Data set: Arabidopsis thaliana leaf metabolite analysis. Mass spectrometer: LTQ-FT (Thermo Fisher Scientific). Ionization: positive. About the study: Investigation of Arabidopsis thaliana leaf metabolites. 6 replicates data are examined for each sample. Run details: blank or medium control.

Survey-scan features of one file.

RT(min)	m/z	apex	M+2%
32.16	380.032	2.8e4	-
32.24	309.999	4.9e4	-
32.26	236.184	2.9e4	-
32.36	235.180	1.6e5	-
32.45	235.181	1.5e5	-
32.45	235.183	3.0e4	-
32.54	235.180	1.7e5	-
32.54	309.998	6.8e4	-
32.65	308.001	6.4e4	-
32.72	378.035	9.2e4	-
32.83	235.181	1.2e5	-
32.91	235.181	1.7e5	-
32.92	308.001	5.6e4	-
32.94	309.999	3.9e4	-
32.98	308.001	6.5e4	-
32.98	236.184	2.5e4	-
33.02	376.038	8.9e4	-
33.11	309.998	6.5e4	-
33.25	235.180	1.5e5	-
33.26	378.035	8.0e4	-
33.37	311.995	2.6e4	-
33.37	236.184	2.5e4	-
33.54	235.181	1.6e5	-
33.58	308.002	4.9e4	-
33.66	235.181	1.3e5	-
33.67	376.040	6.5e4	-
33.73	235.180	1.5e5	-
33.73	1120.729	2.3e4	-
33.83	235.181	1.3e5	-
33.83	235.183	2.5e4	-
33.84	311.995	2.4e4	-
34.07	236.184	2.5e4	-
34.13	236.184	2.5e4	-
34.22	235.181	1.9e5	-
34.40	236.184	3.9e4	-
34.44	308.001	5.2e4	-
34.48	235.181	1.6e5	-
34.63	235.181	1.6e5	-
34.72	235.181	1.8e5	-
34.86	811.919	2.5e4	-
34.93	378.035	9.7e4	-
34.95	235.181	1.6e5	-
35.06	1118.598	3.3e4	-
35.09	236.184	2.8e4	-
35.10	311.995	2.7e4	-
35.13	235.181	1.7e5	-
35.13	308.001	8.0e4	-
35.21	309.998	7.6e4	-
35.22	235.181	1.5e5	-
35.39	235.181	1.8e5	-
35.42	308.002	5.2e4	-
35.47	236.184	2.5e4	-
35.68	235.181	1.6e5	-
35.68	309.998	5.5e4	-
35.71	309.998	6.4e4	-
35.77	236.184	3.2e4	-
35.86	235.181	1.7e5	-
35.87	309.999	7.0e4	-
35.87	308.002	6.2e4	-
35.94	235.181	1.4e5	-
36.03	378.036	6.8e4	-
36.13	311.995	2.3e4	-
36.21	380.032	3.4e4	-
36.21	540.612	2.4e4	-
36.22	376.038	1.1e5	-
36.24	308.001	7.5e4	-
36.24	236.184	2.8e4	-
36.33	235.181	1.7e5	-
36.33	378.035	8.8e4	-
36.53	311.995	2.6e4	-
36.62	235.181	1.7e5	-
36.62	1125.629	3.6e4	-
36.69	1120.732	5.3e4	-
36.71	235.181	1.8e5	-
36.78	810.916	1.3e5	-
36.78	311.995	2.5e4	-
36.83	308.002	4.7e4	-
36.97	235.181	1.6e5	-
37.15	236.184	3.0e4	-
37.21	235.181	1.7e5	-
37.23	311.995	3.1e4	-
37.32	235.181	1.6e5	-
37.32	380.032	2.4e4	-
37.35	235.181	1.3e5	-
37.36	376.038	1.2e5	-
37.41	235.181	1.5e5	-
37.42	309.998	8.4e4	-
37.42	308.001	8.1e4	-
37.51	235.180	1.6e5	-
37.60	380.032	3.6e4	-
37.62	235.181	1.8e5	-
37.62	378.035	9.1e4	-
37.79	235.181	1.7e5	-
37.80	309.999	7.0e4	-
37.86	235.181	1.5e5	-
37.88	1028.563	2.3e4	-
37.91	1140.658	2.2e4	-
37.92	309.999	5.4e4	-
38.00	235.181	1.6e5	-
38.00	308.001	8.1e4	-
38.14	309.998	6.8e4	-
38.14	235.183	2.7e4	-
38.18	235.180	1.6e5	-
38.24	309.999	6.1e4	-
38.27	235.181	1.5e5	-
38.27	810.414	1.5e5	-
38.44	235.181	1.4e5	-
38.53	235.181	1.7e5	-
38.58	235.181	1.5e5	-
38.64	235.180	1.6e5	-
38.65	309.998	9.2e4	-
38.70	471.183	2.4e4	-
38.71	235.181	1.6e5	-
38.73	311.995	2.5e4	-
38.82	309.998	7.7e4	-
38.83	235.181	1.7e5	-
38.96	235.181	1.3e5	-
39.02	309.998	7.7e4	-
39.11	311.995	3.0e4	-
39.12	1139.651	2.5e4	-
39.27	309.998	8.5e4	-
39.29	609.281	1.6e5	-
39.29	235.181	1.6e5	-
39.38	309.998	8.5e4	-
39.40	235.180	1.6e5	-
39.47	311.995	2.7e4	-
39.55	235.180	1.7e5	-
39.58	235.181	1.4e5	-
39.58	380.032	3.3e4	-
39.65	610.284	6.2e4	-
39.70	1127.690	2.7e4	-
39.74	309.998	8.9e4	-
39.74	308.001	8.0e4	-
39.84	235.181	1.7e5	-
39.84	308.001	8.9e4	-
39.87	235.181	1.7e5	-
39.91	235.181	1.2e5	-
39.93	1103.702	3.9e4	-
39.94	235.180	1.5e5	-
39.96	308.001	8.0e4	-
40.12	235.181	1.7e5	-
40.20	378.036	6.6e4	-
40.20	236.184	2.4e4	-
40.23	309.999	6.8e4	-
40.29	309.999	8.4e4	-
40.32	309.998	8.9e4	-
40.34	236.184	2.3e4	-
40.47	811.418	5.9e4	-
40.52	236.184	2.3e4	-
40.58	540.612	3.1e4	-
40.61	538.296	6.9e4	-
40.61	378.037	5.6e4	-
40.65	235.181	1.5e5	-
40.72	235.181	1.2e5	-
40.73	309.999	4.7e4	-
40.79	235.180	1.7e5	-
40.96	308.001	9.0e4	-
40.96	311.995	3.0e4	-
40.97	236.184	2.9e4	-
41.03	235.181	1.6e5	-
41.13	236.184	2.3e4	-
41.17	235.181	1.7e5	-
41.17	311.995	3.6e4	-
41.26	811.919	2.7e4	-
41.34	540.947	2.2e4	-
41.35	378.035	8.7e4	-
41.41	309.999	5.7e4	-
41.43	235.181	1.6e5	-
41.43	1139.653	2.6e4	-
41.50	887.367	2.8e4	-
41.50	236.184	2.7e4	-
41.52	279.093	7.4e4	-
41.55	579.161	2.6e4	-
41.60	235.181	1.5e5	-
41.60	309.998	9.0e4	-
41.63	235.181	1.4e5	-
41.81	235.181	1.6e5	-
41.91	236.184	3.0e4	-
42.01	235.181	1.5e5	-
42.08	235.180	1.5e5	-
42.13	309.998	7.3e4	-
42.20	376.039	5.0e4	-
42.22	236.184	2.7e4	-
42.23	308.001	8.1e4	-
42.23	540.612	2.3e4	-
42.31	309.999	6.8e4	-
42.36	235.181	1.5e5	-
42.36	311.995	3.3e4	-
42.42	308.001	9.6e4	-
42.46	235.181	1.5e5	-
42.51	309.998	9.7e4	-
42.63	235.181	1.5e5	-
42.74	311.995	2.8e4	-
42.90	236.184	2.9e4	-
43.04	271.188	6.7e4	-
43.07	249.206	4.2e4	-
43.08	271.188	8.9e4	-
43.08	311.995	2.2e4	-
43.11	249.206	4.8e4	-
43.14	271.188	7.6e4	-
